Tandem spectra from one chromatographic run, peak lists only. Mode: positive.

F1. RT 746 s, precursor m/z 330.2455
151.0762 5; 154.1119 12; 165.1032 10; 176.9695 3; 184.1707 7; 195.0902 7; 306.2083 5; 308.2239 100; 309.2260 4; 309.2304 10

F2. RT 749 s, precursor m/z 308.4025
153.1283 9; 155.1440 4; 172.1707 12; 184.1707 100; 185.1741 13

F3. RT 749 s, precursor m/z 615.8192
154.1121 4; 184.1707 11; 308.2238 100; 309.2272 24

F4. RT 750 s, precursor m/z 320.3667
167.1441 3; 184.1707 34; 196.1707 6; 306.2082 3; 308.2241 100; 309.2271 24

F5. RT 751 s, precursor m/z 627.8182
154.1120 13; 308.2239 100; 320.2238 9

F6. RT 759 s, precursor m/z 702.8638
223.0649 26; 297.0840 26; 315.0948 18; 355.0719 18; 371.1033 100; 372.1024 20; 429.0910 67; 445.1225 96; 446.1211 22; 447.1190 19

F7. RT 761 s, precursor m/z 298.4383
176.9695 52; 281.0527 100

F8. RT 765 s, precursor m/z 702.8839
223.0649 23; 297.0841 19; 315.0948 15; 355.0719 14; 371.1033 87; 372.1024 21; 429.0910 58; 445.1225 100; 446.1213 26; 447.1191 20

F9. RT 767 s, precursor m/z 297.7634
176.9695 100

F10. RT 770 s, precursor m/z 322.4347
149.1334 5; 161.1198 27; 161.1214 4; 167.1440 9; 186.1863 14; 198.1864 100; 199.1898 15; 298.3488 3

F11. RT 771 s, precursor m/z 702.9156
223.0649 19; 297.0842 20; 315.0949 19; 371.1034 91; 372.1025 21; 429.0911 58; 430.0899 15; 445.1227 100; 446.1214 26; 447.1193 19

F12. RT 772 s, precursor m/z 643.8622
161.1200 5; 198.1864 6; 315.0948 7; 322.2395 100; 323.2428 21; 372.1036 13; 430.0908 7; 431.0882 4; 445.1230 10; 447.1197 7

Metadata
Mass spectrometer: solariX
Preparation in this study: Solid-phase extraction of DOM (PPL), LC-MS/MS in positive mode on a solariX instrument.
This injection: run type: pooled QC; method: positive mode MS2, solariX
Title: DOM Interlab-LCMS 2021- Lab 023
